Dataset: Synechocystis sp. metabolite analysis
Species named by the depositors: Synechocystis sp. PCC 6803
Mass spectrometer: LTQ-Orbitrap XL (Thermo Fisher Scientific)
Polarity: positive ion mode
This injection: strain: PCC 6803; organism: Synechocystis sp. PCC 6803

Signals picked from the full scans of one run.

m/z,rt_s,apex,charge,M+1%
333.1112,821,5.5e4,-,-
466.0559,821,5.5e4,-,-
479.0937,821,4.3e4,-,-
870.3941,821,3.2e4,2,113
457.1117,824,9.9e4,1,20
245.1130,824,6.8e4,-,-
861.3011,824,5.5e4,1,50
542.0345,824,3.2e4,-,-
230.0854,827,1.5e5,-,-
459.1579,827,1.4e5,-,-
230.1067,827,1.2e5,-,-
444.0575,827,5.8e4,-,-
445.1383,827,3.2e4,-,-
557.1610,830,2.1e5,-,-
422.0755,830,1.6e5,1,12
230.1069,830,1.4e5,-,-
230.1042,830,1.2e5,-,-
230.0831,830,8.6e4,-,-
447.1583,830,7.9e4,-,-
418.2116,830,6.4e4,-,-
673.1628,830,6.1e4,-,-
230.0779,830,5.9e4,-,-
230.0802,830,5.9e4,-,-
230.1209,830,5.6e4,-,-
651.1640,830,5.3e4,-,-
676.2468,830,5.3e4,-,-
155.0382,830,4.7e4,-,-
252.0845,830,4.6e4,-,-
1330.7851,830,4.4e4,1,67
249.0691,830,4.4e4,-,-
481.1506,830,4.0e4,-,-
973.9476,830,4.0e4,2,99
278.0804,830,3.8e4,-,-
688.2475,830,3.8e4,-,-
644.6990,830,3.7e4,-,-
262.0854,830,3.1e4,-,-
732.2366,832,1.7e5,1,28
601.1249,832,1.6e5,1,23
250.0797,832,1.5e5,-,-
1039.5035,832,1.5e5,2,96
479.1681,832,1.0e5,-,-
579.1429,832,1.0e5,-,-
457.1861,832,1.0e5,-,-
425.1764,832,9.9e4,1,21
830.2136,832,9.7e4,-,-
808.2320,832,8.8e4,-,-
525.1299,832,7.4e4,1,23
1050.4945,832,6.6e4,2,118
497.1400,832,6.2e4,-,-
939.3429,832,6.2e4,-,-
629.1824,832,6.1e4,-,-
552.1364,832,5.5e4,-,-
786.2500,832,5.5e4,-,-
1067.4581,832,5.1e4,-,-
655.6895,832,4.8e4,-,-
946.9414,832,4.7e4,2,100
457.1684,832,4.5e4,-,-
754.2190,832,4.5e4,-,-
686.2004,832,4.2e4,-,-
623.1067,832,3.8e4,-,-
906.2087,832,3.8e4,-,-
677.1197,832,3.4e4,-,-
440.0861,832,3.1e4,-,-
593.1175,832,3.0e4,-,-
661.1049,832,3.0e4,-,-
800.2243,832,3.0e4,-,-
858.2711,832,2.9e4,-,-
350.0545,835,2.0e5,-,-
935.9501,835,1.8e5,2,81
1190.7440,835,1.2e5,1,62
229.0880,835,8.2e4,-,-
363.1072,835,7.6e4,-,-
253.0749,835,7.2e4,-,-
1352.7667,835,7.1e4,1,89
198.1237,835,6.3e4,-,-
182.9851,835,5.2e4,-,-
319.1168,835,5.0e4,-,-
860.3515,835,5.0e4,1,64
699.1019,835,4.8e4,-,-
622.1886,835,4.4e4,-,-
673.1466,835,4.0e4,-,-
617.1410,835,3.7e4,-,-
721.0838,835,3.4e4,-,-
891.4403,835,3.4e4,-,-
252.0713,837,6.3e4,-,-
230.1129,837,6.0e4,-,-
479.1503,837,5.6e4,-,-
410.0343,837,5.6e4,-,-
385.0891,837,5.6e4,-,-
460.1667,837,5.5e4,-,-
220.1055,837,4.3e4,-,-
453.0765,837,3.9e4,-,-
394.0182,840,7.7e4,-,-
470.0133,840,6.1e4,-,-
269.9936,840,4.8e4,-,-
378.0445,840,4.2e4,-,-
491.9953,840,4.0e4,-,-
1191.6656,840,3.7e4,1,66
202.0062,840,3.3e4,-,-
1164.4961,840,3.1e4,-,-
205.1182,840,3.0e4,-,-
230.0700,843,1.4e5,-,-
258.1310,843,1.1e5,-,-
217.1046,843,9.7e4,-,-
444.0739,843,8.9e4,-,-
448.1858,843,8.5e4,-,-
288.0647,843,6.4e4,-,-
470.1678,843,5.3e4,-,-
312.9458,843,4.1e4,-,-
214.1186,843,4.0e4,-,-
1024.4556,843,3.6e4,-,-
892.3767,843,3.1e4,2,76
226.9514,846,1.5e5,-,-
262.9068,846,1.0e5,-,-
832.8980,846,1.0e5,1,15
164.9300,846,9.8e4,-,-
415.1975,846,8.8e4,-,-
210.9355,846,8.1e4,-,-
881.3849,846,8.0e4,-,-
175.1077,846,7.1e4,-,-
261.1080,846,6.9e4,-,-
240.9249,846,6.1e4,-,-
232.9173,846,5.9e4,-,-
173.0920,846,5.4e4,-,-
256.0926,846,5.0e4,-,-
353.0307,846,4.2e4,-,-
300.9047,846,4.2e4,-,-
183.9746,846,4.2e4,-,-
1123.7195,846,4.1e4,1,62
415.0819,846,4.0e4,-,-
301.1141,846,3.8e4,-,-
1123.6189,846,3.6e4,1,47
378.0448,846,3.3e4,-,-
657.2346,846,3.2e4,-,-
219.1047,846,3.1e4,-,-
361.0382,849,1.5e5,-,-
320.1087,849,1.5e5,-,-
356.0803,849,9.4e4,-,-
519.2229,849,8.5e4,-,-
285.0433,849,7.2e4,-,-
257.1623,849,6.6e4,-,-
220.0946,849,6.2e4,-,-
919.4601,849,5.9e4,2,87
1620.8253,849,5.9e4,-,-
1153.4986,849,5.6e4,-,-
383.0201,849,5.5e4,-,-
845.9332,849,4.6e4,-,-
870.3951,849,4.5e4,2,89
1080.8862,849,4.4e4,-,-
874.9462,849,4.0e4,-,-
235.1864,849,3.8e4,-,-
202.0710,849,3.6e4,-,-
294.9387,849,3.2e4,-,-
1002.4007,849,3.1e4,-,-
330.0729,852,1.3e5,-,-
291.1319,852,1.2e5,-,-
432.0752,852,1.0e5,-,-
859.4034,852,9.9e4,2,80
954.9784,852,8.8e4,-,-
430.0913,852,8.7e4,-,-
1146.7541,852,7.4e4,1,60
454.0571,852,6.9e4,-,-
364.1171,852,5.8e4,-,-
843.4536,852,5.3e4,-,-
415.4482,852,5.1e4,-,-
468.2074,852,5.0e4,-,-
1033.3829,852,4.8e4,-,-
408.1433,855,2.1e5,-,-
268.1039,855,9.4e4,-,-
973.3637,858,2.0e5,-,-
174.9380,858,1.2e5,-,-
1082.4615,858,8.1e4,-,-
246.9169,858,5.9e4,-,-
229.9801,860,2.0e5,-,-
597.7735,860,1.9e5,-,-
331.9135,860,1.7e5,-,-
499.8361,860,1.5e5,-,-
431.8487,860,1.4e5,-,-
620.8678,860,1.3e5,-,-
415.8747,860,1.3e5,-,-
636.8417,863,2.1e5,-,-
536.9063,863,1.9e5,-,-
452.9448,863,1.9e5,-,-
720.8031,863,1.6e5,-,-
707.8577,863,1.5e5,-,-
914.8487,863,1.4e5,-,-
652.8157,863,1.3e5,-,-
775.8452,863,1.3e5,-,-
307.9334,863,1.2e5,-,-
570.8524,863,1.1e5,-,-
291.9595,863,1.1e5,-,-
554.8784,863,1.0e5,-,-
759.8713,863,9.4e4,-,-
659.9359,863,9.1e4,-,-
736.7768,863,9.0e4,-,-
709.8556,863,7.2e4,-,-
916.8475,863,6.9e4,-,-
677.9080,863,6.5e4,-,-
789.8611,863,6.2e4,-,-
791.8198,863,6.1e4,-,-
